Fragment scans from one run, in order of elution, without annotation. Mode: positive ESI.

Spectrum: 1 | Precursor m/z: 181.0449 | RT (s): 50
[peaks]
93.074, 88
97.966, 79
117.051, 88
129.981, 97
131.980, 94
137.019, 85
154.047, 82
155.063, 97
159.969, 100
181.047, 88

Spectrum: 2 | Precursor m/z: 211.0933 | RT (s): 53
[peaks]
83.028, 16
105.032, 39
107.063, 20
108.080, 18
149.058, 100
149.103, 15
153.063, 16
195.099, 61
195.123, 61
211.093, 74

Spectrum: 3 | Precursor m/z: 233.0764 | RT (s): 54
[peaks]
111.042, 21
113.000, 21
155.070, 27
172.055, 21
182.089, 21
199.097, 22
206.099, 23
213.923, 22
215.128, 36
233.079, 100

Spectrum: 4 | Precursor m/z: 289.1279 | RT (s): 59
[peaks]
111.117, 73
113.059, 98
161.011, 71
189.091, 66
200.128, 76
219.021, 95
230.079, 100
231.087, 71
242.023, 81
244.119, 68

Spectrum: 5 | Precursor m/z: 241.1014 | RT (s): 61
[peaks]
99.033, 17
110.068, 19
113.042, 19
163.072, 18
164.080, 18
168.063, 16
183.096, 16
199.047, 21
220.080, 25
241.104, 100

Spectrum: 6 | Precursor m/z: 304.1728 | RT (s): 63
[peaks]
95.084, 10
106.046, 10
113.061, 100
114.065, 19
155.080, 13
167.089, 10
181.121, 10
218.088, 10
223.110, 10
231.065, 11

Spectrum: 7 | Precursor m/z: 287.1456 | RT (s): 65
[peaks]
113.059, 100
114.061, 13
133.101, 18
158.870, 16
183.116, 14
208.016, 19
226.128, 16
255.128, 19
271.231, 18
272.979, 17

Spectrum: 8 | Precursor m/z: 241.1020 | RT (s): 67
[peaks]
125.061, 16
182.062, 35
183.104, 17
184.105, 28
196.122, 20
207.140, 22
215.016, 18
223.116, 20
223.169, 17
241.103, 100

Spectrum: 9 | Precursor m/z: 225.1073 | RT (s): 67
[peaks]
115.013, 18
121.084, 23
125.021, 20
127.110, 26
154.048, 19
159.964, 18
191.145, 22
208.143, 20
209.156, 32
225.109, 100

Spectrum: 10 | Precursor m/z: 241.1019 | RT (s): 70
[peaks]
108.082, 23
111.071, 18
113.057, 20
125.092, 23
149.093, 20
157.135, 24
165.072, 18
195.108, 19
223.047, 18
241.103, 100

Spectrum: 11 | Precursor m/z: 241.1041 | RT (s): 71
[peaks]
99.049, 19
113.059, 29
151.076, 21
162.099, 18
163.105, 21
179.180, 21
181.086, 22
205.120, 16
205.149, 25
241.104, 100

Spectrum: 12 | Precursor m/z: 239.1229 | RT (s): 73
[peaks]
95.051, 84
111.077, 73
118.090, 89
163.079, 81
167.089, 73
179.071, 68
187.155, 59
223.018, 73
223.107, 100
230.071, 73

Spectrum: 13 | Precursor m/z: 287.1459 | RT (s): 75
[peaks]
111.079, 29
113.060, 100
123.082, 30
178.059, 32
187.108, 20
210.075, 24
211.043, 21
243.053, 22
245.035, 32
249.066, 23

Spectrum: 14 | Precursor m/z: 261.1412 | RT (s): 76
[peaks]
113.058, 38
125.099, 16
147.113, 17
170.088, 16
203.088, 16
217.062, 17
242.135, 19
243.053, 15
243.118, 16
261.141, 100

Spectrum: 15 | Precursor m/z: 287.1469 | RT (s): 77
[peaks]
87.044, 28
113.042, 17
113.061, 100
114.063, 19
117.090, 20
207.029, 15
210.083, 18
227.066, 19
253.178, 22
259.020, 17

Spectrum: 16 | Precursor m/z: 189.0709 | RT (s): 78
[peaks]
117.061, 34
118.065, 57
143.109, 26
144.076, 30
144.109, 26
146.059, 100
152.084, 26
170.058, 43
171.064, 36
189.073, 76

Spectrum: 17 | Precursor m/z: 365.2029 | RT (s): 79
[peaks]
110.072, 13
188.071, 61
190.081, 16
202.079, 14
205.098, 100
205.128, 15
206.097, 18
207.104, 14
251.099, 14
268.121, 14

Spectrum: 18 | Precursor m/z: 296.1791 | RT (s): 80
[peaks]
120.081, 11
136.072, 11
174.072, 8
174.093, 14
183.098, 100
184.104, 19
245.132, 10
279.180, 11
281.147, 10
296.178, 8

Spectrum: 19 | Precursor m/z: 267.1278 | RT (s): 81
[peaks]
86.093, 63
101.059, 84
109.051, 100
143.104, 71
152.069, 84
159.994, 100
187.035, 76
213.128, 66
221.127, 95
253.943, 68

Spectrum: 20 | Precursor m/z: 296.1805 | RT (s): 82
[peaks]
95.084, 18
120.079, 11
140.057, 13
166.084, 9
179.074, 9
183.098, 100
184.107, 30
279.153, 9
281.170, 14
294.126, 12

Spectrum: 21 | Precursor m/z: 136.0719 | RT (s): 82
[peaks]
89.058, 24
109.063, 14
136.074, 100

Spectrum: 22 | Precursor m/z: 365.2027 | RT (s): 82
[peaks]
167.071, 34
183.102, 29
188.071, 84
205.098, 100
206.096, 24
208.085, 21
210.971, 20
291.087, 23
301.110, 22
346.141, 20

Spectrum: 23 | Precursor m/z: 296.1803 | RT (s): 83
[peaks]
118.088, 11
139.048, 8
183.100, 100
183.137, 7
183.215, 8
184.101, 10
206.065, 8
210.090, 7
239.087, 7
278.120, 8

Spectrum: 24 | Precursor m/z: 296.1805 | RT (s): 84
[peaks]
114.078, 6
136.051, 6
165.100, 5
165.131, 7
183.098, 100
183.139, 7
184.103, 19
186.026, 8
197.002, 5
278.129, 5

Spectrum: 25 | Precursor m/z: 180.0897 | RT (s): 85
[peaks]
121.047, 71
135.117, 89
139.963, 80
144.054, 86
144.105, 71
145.102, 71
158.978, 97
161.059, 80
162.079, 74
180.088, 100

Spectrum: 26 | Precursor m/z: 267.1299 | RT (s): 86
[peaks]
155.043, 16
162.081, 23
169.051, 19
207.101, 14
217.097, 13
245.072, 14
249.120, 13
251.095, 18
265.110, 14
267.129, 100

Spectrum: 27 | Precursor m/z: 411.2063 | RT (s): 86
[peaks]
182.073, 21
183.097, 100
190.056, 20
213.044, 24
221.035, 20
221.062, 20
251.096, 26
253.102, 43
298.018, 20
303.093, 19

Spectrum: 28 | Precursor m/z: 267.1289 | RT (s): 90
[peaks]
105.064, 66
142.093, 55
145.086, 61
151.081, 66
160.990, 84
171.079, 64
246.052, 100
249.087, 57
249.154, 52
250.139, 70

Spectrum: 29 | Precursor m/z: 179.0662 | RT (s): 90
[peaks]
84.935, 49
95.051, 64
117.066, 75
124.046, 85
125.100, 85
142.064, 91
143.105, 100
147.050, 45
147.957, 51
159.033, 55

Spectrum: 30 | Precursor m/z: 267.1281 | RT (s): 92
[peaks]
114.095, 7
125.099, 8
186.077, 7
209.123, 10
224.140, 8
245.050, 13
249.094, 8
249.151, 7
249.179, 8
267.132, 100

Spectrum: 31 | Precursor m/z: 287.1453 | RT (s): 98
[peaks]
113.060, 100
114.063, 42
143.107, 13
168.074, 13
186.069, 13
246.015, 13
257.114, 17
261.060, 18
263.020, 19
268.134, 12

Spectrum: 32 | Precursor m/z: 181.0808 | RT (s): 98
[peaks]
84.053, 5
112.958, 5
124.053, 5
125.061, 7
141.089, 7
156.118, 7
159.967, 11
165.087, 5
177.945, 5
181.082, 100

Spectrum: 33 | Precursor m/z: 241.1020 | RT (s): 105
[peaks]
105.029, 25
124.072, 21
147.074, 28
155.085, 20
156.096, 21
207.138, 39
209.037, 22
218.047, 26
223.175, 23
241.103, 100

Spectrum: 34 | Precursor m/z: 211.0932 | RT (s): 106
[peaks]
105.033, 29
125.059, 28
129.090, 29
133.087, 48
135.054, 35
149.058, 100
152.994, 32
180.066, 27
183.139, 27
211.091, 28

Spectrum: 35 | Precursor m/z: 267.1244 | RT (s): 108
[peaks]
81.064, 24
107.084, 20
136.070, 23
153.088, 20
163.087, 20
195.102, 20
224.123, 20
231.032, 21
231.156, 21
267.121, 100

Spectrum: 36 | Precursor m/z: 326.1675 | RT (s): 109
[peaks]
81.044, 18
121.060, 17
135.082, 16
147.081, 19
203.111, 17
207.072, 16
208.062, 18
213.076, 16
225.104, 17
326.170, 100

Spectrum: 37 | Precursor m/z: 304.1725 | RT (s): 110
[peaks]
85.047, 14
113.059, 100
114.093, 15
137.060, 12
205.000, 13
243.134, 16
275.082, 13
285.137, 15
289.068, 12
294.146, 12

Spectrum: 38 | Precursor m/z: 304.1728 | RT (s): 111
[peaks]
113.059, 100
169.085, 12
176.106, 19
195.103, 11
211.981, 12
225.104, 11
245.157, 13
257.072, 13
268.121, 11
285.094, 14

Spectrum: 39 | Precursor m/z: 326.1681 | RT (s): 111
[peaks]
107.059, 19
152.053, 21
152.101, 19
156.054, 16
169.162, 16
267.046, 18
281.143, 17
282.002, 16
307.156, 18
326.168, 100

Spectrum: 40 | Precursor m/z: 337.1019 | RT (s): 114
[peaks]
99.045, 21
129.102, 22
135.003, 27
155.083, 24
173.151, 24
191.075, 24
211.095, 27
223.098, 24
277.184, 24
337.102, 100

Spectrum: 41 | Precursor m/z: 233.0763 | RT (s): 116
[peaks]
110.074, 23
123.080, 25
151.110, 21
155.106, 21
179.111, 48
192.138, 23
203.037, 26
214.027, 24
215.104, 24
233.076, 100

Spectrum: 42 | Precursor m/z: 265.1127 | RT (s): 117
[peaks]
76.041, 18
109.059, 15
113.053, 14
115.022, 15
120.081, 15
165.084, 19
213.151, 16
223.088, 19
229.159, 15
265.115, 100

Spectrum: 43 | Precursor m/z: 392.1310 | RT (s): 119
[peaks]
151.042, 30
163.054, 22
163.074, 22
175.078, 25
257.075, 25
285.075, 24
302.885, 22
303.086, 100
303.148, 29
304.093, 51

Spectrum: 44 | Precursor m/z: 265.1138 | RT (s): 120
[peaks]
99.043, 13
120.080, 24
121.087, 12
127.076, 11
173.093, 16
180.979, 12
183.093, 13
191.056, 15
193.094, 14
265.113, 100

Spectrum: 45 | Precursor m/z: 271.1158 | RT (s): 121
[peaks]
95.047, 7
151.069, 7
157.058, 7
169.061, 8
181.046, 7
228.111, 11
229.111, 6
232.053, 7
253.090, 7
271.118, 100

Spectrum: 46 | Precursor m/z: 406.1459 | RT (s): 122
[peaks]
104.071, 25
176.096, 10
181.051, 14
184.092, 11
261.089, 10
301.127, 10
303.086, 100
304.090, 22
305.092, 14
406.148, 13

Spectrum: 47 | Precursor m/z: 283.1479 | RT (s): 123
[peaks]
97.040, 14
101.071, 12
107.088, 13
155.078, 11
163.077, 15
195.100, 12
226.116, 13
253.077, 13
281.110, 12
283.150, 100

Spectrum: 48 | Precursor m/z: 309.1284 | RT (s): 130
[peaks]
110.074, 12
141.110, 10
157.148, 11
158.063, 13
205.120, 10
243.131, 13
264.981, 10
288.084, 13
293.163, 10
309.130, 100

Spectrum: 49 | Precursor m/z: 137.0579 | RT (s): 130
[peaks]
91.056, 16
120.968, 18
122.035, 19
137.060, 100

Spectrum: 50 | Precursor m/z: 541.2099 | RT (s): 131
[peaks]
175.125, 18
185.079, 56
195.087, 100
261.069, 19
263.087, 19
268.066, 22
283.151, 17
299.149, 17
306.159, 18
325.164, 18

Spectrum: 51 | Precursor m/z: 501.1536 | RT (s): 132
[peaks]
153.061, 5
186.085, 5
229.099, 5
241.138, 12
268.063, 6
281.139, 9
317.079, 5
356.104, 5
498.157, 4
501.159, 100

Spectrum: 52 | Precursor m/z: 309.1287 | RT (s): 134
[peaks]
97.034, 14
103.041, 17
127.073, 14
146.057, 12
257.094, 14
278.053, 17
287.095, 15
290.981, 13
291.141, 14
309.128, 100

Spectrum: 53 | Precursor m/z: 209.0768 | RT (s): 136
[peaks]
123.045, 7
148.124, 12
149.065, 10
154.062, 7
165.112, 7
178.059, 9
190.084, 8
192.099, 8
194.055, 19
209.079, 100

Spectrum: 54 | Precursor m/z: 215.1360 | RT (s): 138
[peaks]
85.977, 6
95.087, 9
129.057, 6
135.077, 7
155.105, 19
174.056, 6
181.084, 6
197.114, 6
198.147, 12
215.138, 100

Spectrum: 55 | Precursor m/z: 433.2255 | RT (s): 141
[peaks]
185.054, 76
203.137, 31
231.168, 60
261.108, 41
282.062, 36
284.131, 50
302.133, 100
328.163, 34
425.880, 49
433.228, 41

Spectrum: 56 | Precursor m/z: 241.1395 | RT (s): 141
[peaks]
84.045, 40
95.050, 19
95.084, 32
132.099, 28
145.052, 20
159.121, 21
183.080, 19
205.120, 20
223.133, 23
241.140, 100

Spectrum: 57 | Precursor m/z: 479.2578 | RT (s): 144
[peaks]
135.054, 24
185.076, 20
200.156, 17
230.061, 18
238.138, 18
251.125, 100
267.120, 29
269.077, 25
290.159, 17
319.117, 21

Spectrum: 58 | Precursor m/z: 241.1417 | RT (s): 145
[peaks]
95.086, 26
101.061, 25
147.079, 25
147.115, 27
155.107, 43
165.133, 25
183.085, 25
207.139, 40
225.078, 25
241.139, 100

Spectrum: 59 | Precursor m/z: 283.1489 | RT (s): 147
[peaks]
94.068, 12
161.104, 12
179.077, 13
181.073, 11
205.120, 12
207.108, 14
209.130, 11
263.094, 15
265.141, 22
283.152, 100

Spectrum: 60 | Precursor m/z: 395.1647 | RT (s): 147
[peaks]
147.048, 6
183.069, 7
185.174, 7
209.076, 14
216.084, 6
245.110, 7
275.145, 8
299.116, 6
305.153, 6
393.209, 100

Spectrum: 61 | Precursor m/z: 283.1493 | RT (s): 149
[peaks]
85.025, 5
193.139, 5
207.101, 4
231.134, 5
262.833, 4
265.141, 10
266.144, 8
267.162, 5
281.113, 6
283.152, 100

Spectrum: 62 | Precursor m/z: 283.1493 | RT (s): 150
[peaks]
108.037, 7
125.061, 7
175.075, 6
183.093, 8
218.117, 6
227.057, 6
247.130, 6
249.141, 9
265.143, 23
283.151, 100

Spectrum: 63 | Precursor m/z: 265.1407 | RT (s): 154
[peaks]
119.088, 21
141.089, 21
164.109, 18
193.089, 17
193.142, 19
209.127, 23
223.072, 18
235.039, 18
258.038, 18
265.142, 100

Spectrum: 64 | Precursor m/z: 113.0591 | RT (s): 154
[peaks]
95.086, 21
113.061, 100

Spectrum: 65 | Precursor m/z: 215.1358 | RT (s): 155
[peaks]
109.100, 17
153.994, 11
154.121, 100
155.107, 31
172.132, 87
173.078, 13
173.135, 14
197.129, 35
198.132, 13
215.135, 49

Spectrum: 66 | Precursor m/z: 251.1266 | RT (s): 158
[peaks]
101.059, 31
157.093, 34
180.157, 26
184.089, 27
191.105, 30
214.114, 35
231.139, 24
232.132, 35
233.171, 28
251.124, 100

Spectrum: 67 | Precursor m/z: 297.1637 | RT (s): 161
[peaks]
85.100, 16
99.044, 23
195.128, 21
207.072, 16
211.089, 16
250.070, 17
279.131, 23
287.135, 17
295.152, 24
297.167, 100

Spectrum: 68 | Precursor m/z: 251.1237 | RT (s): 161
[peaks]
107.084, 21
125.047, 23
125.094, 20
133.041, 25
141.873, 22
193.127, 25
217.146, 69
218.146, 42
235.152, 29
251.128, 100

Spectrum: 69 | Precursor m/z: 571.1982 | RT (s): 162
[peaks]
181.050, 100
269.042, 20
283.079, 20
293.102, 28
323.145, 16
324.147, 18
338.122, 18
343.106, 21
344.107, 18
527.226, 16

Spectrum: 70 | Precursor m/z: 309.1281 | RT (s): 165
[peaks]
123.073, 10
145.047, 10
181.052, 30
199.112, 10
201.072, 10
205.122, 10
263.096, 11
275.171, 10
307.151, 23
309.132, 100

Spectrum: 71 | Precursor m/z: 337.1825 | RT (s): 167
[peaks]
151.078, 58
156.139, 44
177.107, 53
183.098, 42
203.099, 42
221.115, 52
280.135, 42
320.202, 44
335.154, 100
337.187, 85

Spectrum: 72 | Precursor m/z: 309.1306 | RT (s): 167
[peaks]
107.084, 79
113.059, 56
121.067, 65
127.075, 59
139.051, 82
165.059, 56
211.118, 64
249.151, 68
290.089, 65
291.130, 100

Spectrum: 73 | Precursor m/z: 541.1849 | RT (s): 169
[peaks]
166.089, 18
181.050, 37
193.055, 20
199.062, 19
219.100, 55
220.115, 20
241.103, 100
242.101, 23
325.089, 28
343.104, 34

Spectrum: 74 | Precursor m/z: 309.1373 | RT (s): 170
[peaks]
93.035, 16
94.070, 22
139.058, 19
161.132, 16
163.113, 17
222.151, 17
229.093, 17
276.121, 16
276.203, 21
309.134, 100

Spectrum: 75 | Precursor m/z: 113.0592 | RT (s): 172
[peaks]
95.086, 8
113.060, 100

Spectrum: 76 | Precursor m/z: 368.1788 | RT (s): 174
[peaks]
165.053, 21
175.020, 15
185.128, 14
191.139, 27
218.130, 18
236.137, 81
237.143, 14
311.111, 100
319.169, 14
368.179, 39

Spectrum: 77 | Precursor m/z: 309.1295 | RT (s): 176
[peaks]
145.050, 19
169.125, 25
181.050, 15
238.056, 12
251.162, 15
291.151, 16
293.205, 13
297.083, 13
307.149, 14
309.132, 100

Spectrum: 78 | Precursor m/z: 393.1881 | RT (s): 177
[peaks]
137.065, 28
160.978, 29
177.092, 100
181.120, 28
193.087, 34
219.100, 71
221.120, 50
243.130, 29
260.144, 42
293.285, 30

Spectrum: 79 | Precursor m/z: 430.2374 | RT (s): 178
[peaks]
99.047, 32
120.087, 21
123.116, 27
169.997, 22
216.121, 96
217.121, 27
237.165, 23
267.156, 37
297.196, 22
430.241, 100

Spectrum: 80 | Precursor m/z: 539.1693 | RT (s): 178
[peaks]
163.074, 48
181.051, 40
219.098, 24
267.154, 100
293.132, 26
295.152, 26
297.169, 58
327.160, 41
327.210, 24
345.168, 27

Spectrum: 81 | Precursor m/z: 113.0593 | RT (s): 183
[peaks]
95.086, 10
113.061, 100

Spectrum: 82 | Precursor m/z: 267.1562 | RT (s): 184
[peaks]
173.095, 15
174.062, 18
205.084, 12
206.094, 15
207.097, 17
209.117, 36
210.118, 14
231.145, 13
249.147, 30
267.156, 100

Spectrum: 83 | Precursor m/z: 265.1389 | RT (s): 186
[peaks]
114.065, 8
145.069, 8
173.059, 16
190.063, 10
205.084, 15
209.119, 31
223.099, 9
231.136, 8
249.150, 14
265.142, 100

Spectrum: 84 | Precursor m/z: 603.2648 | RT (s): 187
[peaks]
167.074, 36
227.058, 37
245.069, 36
246.076, 24
263.077, 42
265.113, 24
307.153, 47
415.162, 100
416.171, 48
433.175, 26

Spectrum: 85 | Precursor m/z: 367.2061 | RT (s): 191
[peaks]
101.059, 20
127.078, 23
240.079, 19
251.123, 21
271.136, 19
309.129, 26
333.207, 22
351.221, 19
365.187, 45
367.206, 100

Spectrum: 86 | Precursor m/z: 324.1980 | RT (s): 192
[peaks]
95.049, 41
113.060, 100
123.080, 27
151.079, 27
158.105, 23
203.085, 22
263.158, 24
265.197, 23
305.132, 29
307.176, 41

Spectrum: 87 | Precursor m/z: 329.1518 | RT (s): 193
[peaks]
99.041, 61
127.080, 58
133.108, 69
169.126, 59
177.128, 59
211.074, 100
221.039, 59
224.132, 59
295.190, 93
311.119, 86

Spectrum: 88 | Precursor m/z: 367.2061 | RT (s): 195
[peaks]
109.066, 14
168.107, 9
181.086, 10
249.038, 11
261.137, 11
270.160, 9
349.197, 26
365.144, 11
365.193, 27
367.209, 100

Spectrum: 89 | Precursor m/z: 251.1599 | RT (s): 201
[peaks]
105.072, 11
117.090, 11
135.119, 12
175.064, 13
197.094, 12
207.101, 15
209.118, 13
228.111, 11
244.119, 12
251.159, 100

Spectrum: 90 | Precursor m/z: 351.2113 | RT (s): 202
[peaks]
165.077, 6
190.150, 5
225.062, 5
234.118, 5
271.129, 6
300.136, 7
333.205, 14
349.162, 5
349.198, 9
351.215, 100

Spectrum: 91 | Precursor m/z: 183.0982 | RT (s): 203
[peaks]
93.058, 26
95.020, 24
95.051, 26
95.090, 23
100.053, 26
108.088, 22
147.113, 22
165.128, 22
167.102, 22
183.099, 100

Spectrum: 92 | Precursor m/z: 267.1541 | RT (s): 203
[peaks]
99.049, 15
99.077, 14
119.087, 13
180.149, 16
197.136, 15
209.111, 14
212.086, 18
231.102, 22
249.140, 18
267.157, 100

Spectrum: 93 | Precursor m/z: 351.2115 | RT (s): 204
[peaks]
113.061, 11
153.093, 11
233.186, 10
235.094, 16
268.150, 10
277.099, 12
293.162, 11
349.165, 10
349.208, 15
351.214, 100

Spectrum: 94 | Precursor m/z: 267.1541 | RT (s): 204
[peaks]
98.063, 23
107.088, 19
111.121, 33
122.057, 19
123.115, 31
172.115, 20
185.125, 23
234.105, 30
249.111, 19
267.156, 100

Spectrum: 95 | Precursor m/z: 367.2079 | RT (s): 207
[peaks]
99.045, 27
189.088, 18
199.131, 15
218.072, 16
219.138, 15
233.113, 23
269.198, 16
307.160, 15
365.195, 51
367.209, 100

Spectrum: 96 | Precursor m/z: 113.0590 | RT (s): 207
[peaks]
95.032, 19
113.060, 100

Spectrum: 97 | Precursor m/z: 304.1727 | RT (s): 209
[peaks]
113.059, 64
113.093, 10
137.059, 100
180.053, 13
181.067, 19
231.139, 11
261.153, 13
285.114, 13
287.121, 11
302.189, 14

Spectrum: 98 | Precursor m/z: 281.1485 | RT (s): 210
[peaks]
95.051, 32
107.050, 100
139.036, 29
145.074, 35
166.148, 31
183.104, 44
187.106, 30
223.092, 44
262.187, 48
263.087, 36

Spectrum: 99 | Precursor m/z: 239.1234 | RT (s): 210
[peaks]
101.059, 33
123.116, 33
141.127, 35
163.113, 31
170.091, 33
178.113, 32
219.112, 34
222.150, 33
223.167, 33
239.125, 100

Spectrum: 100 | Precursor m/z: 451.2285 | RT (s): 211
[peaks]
139.083, 59
217.999, 59
225.137, 63
235.103, 71
237.147, 60
250.083, 62
259.123, 94
281.123, 73
433.252, 75
449.250, 100

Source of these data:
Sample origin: Homo sapiens
MS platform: maXis
This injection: time: Week 3; material: skin swab, lower back; clinical group: healthy; method: reverse phase C18, positive ESI, Maxis Impact II
Data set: Lululemon clothes study
Repository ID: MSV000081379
